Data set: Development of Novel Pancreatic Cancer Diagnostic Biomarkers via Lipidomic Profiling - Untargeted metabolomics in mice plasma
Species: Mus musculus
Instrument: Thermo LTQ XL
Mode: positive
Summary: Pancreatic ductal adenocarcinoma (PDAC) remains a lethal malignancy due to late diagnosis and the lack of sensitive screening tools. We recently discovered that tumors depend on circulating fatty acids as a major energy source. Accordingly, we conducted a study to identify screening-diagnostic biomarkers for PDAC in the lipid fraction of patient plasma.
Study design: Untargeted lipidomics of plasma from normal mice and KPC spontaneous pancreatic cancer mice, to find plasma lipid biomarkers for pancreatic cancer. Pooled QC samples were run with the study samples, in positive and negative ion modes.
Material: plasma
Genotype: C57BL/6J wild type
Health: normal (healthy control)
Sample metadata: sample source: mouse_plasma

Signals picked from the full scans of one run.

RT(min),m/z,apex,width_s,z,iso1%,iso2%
16.89,414.267,5.0e5,11,-,-,-
17.03,282.174,5.2e5,68,-,-,-
17.04,185.092,1.3e6,464,-,-,-
17.09,143.045,1.1e6,459,-,-,-
17.10,158.963,4.5e5,7,-,-,-
17.10,115.014,7.2e5,227,-,-,-
17.15,414.266,3.9e5,2,-,-,-
17.31,195.035,7.4e5,20,-,-,-
17.37,466.532,5.5e5,7,-,-,-
17.38,288.288,4.6e5,6,-,-,-
17.56,226.950,3.5e6,12,-,-,-
17.56,158.963,2.2e6,13,-,-,-
17.56,90.976,1.2e6,14,-,-,-
17.56,83.046,1.0e6,15,-,-,-
17.56,294.937,6.6e5,12,-,-,-
17.56,362.924,5.7e5,10,-,-,-
17.56,134.117,5.0e5,13,-,-,-
17.56,118.122,4.9e5,14,-,-,-
17.66,152.946,6.4e5,17,-,-,-
17.66,220.933,5.5e5,5,-,-,-
17.74,145.016,7.4e6,11,-,-,-
17.74,205.074,6.8e6,10,1,7,-
17.74,189.096,4.1e6,6,1,14,-
17.74,161.065,1.0e6,7,-,-,-
17.74,129.039,9.4e5,6,-,-,-
17.74,177.043,8.6e5,10,-,-,-
17.74,191.022,8.3e5,11,-,-,-
17.74,274.974,6.1e5,6,-,-,-
17.74,163.027,6.0e5,8,-,-,-
17.74,116.985,4.3e5,5,-,-,-
17.87,185.092,3.6e5,36,-,-,-
17.87,143.045,2.9e5,17,-,-,-
17.96,115.278,2.7e5,4,-,-,-
18.11,288.288,2.4e5,3,-,-,-
18.28,391.282,2.6e5,7,-,-,-
18.32,149.022,4.5e5,35,-,-,-
18.42,391.282,2.3e5,6,-,-,-
18.52,177.042,2.3e5,3,-,-,-
18.60,149.022,4.9e5,30,-,-,-
18.60,115.293,3.0e5,7,-,-,-
18.60,391.282,2.3e5,3,-,-,-
18.70,391.282,2.2e5,4,-,-,-
18.74,191.022,2.9e5,7,-,-,-
18.85,121.122,1.6e7,94,-,-,-
18.86,171.098,2.3e5,7,-,-,-
18.93,191.021,2.6e5,11,-,-,-
18.95,149.035,4.4e5,8,-,-,-
19.18,195.035,3.5e5,110,-,-,-
19.30,171.098,2.9e5,5,-,-,-
19.34,191.021,2.3e5,5,-,-,-
19.56,171.098,2.3e5,3,-,-,-
19.67,205.085,2.9e5,3,-,-,-
19.72,302.143,3.0e5,5,-,-,-
19.80,171.098,2.5e5,4,-,-,-
19.83,302.143,3.0e5,7,-,-,-
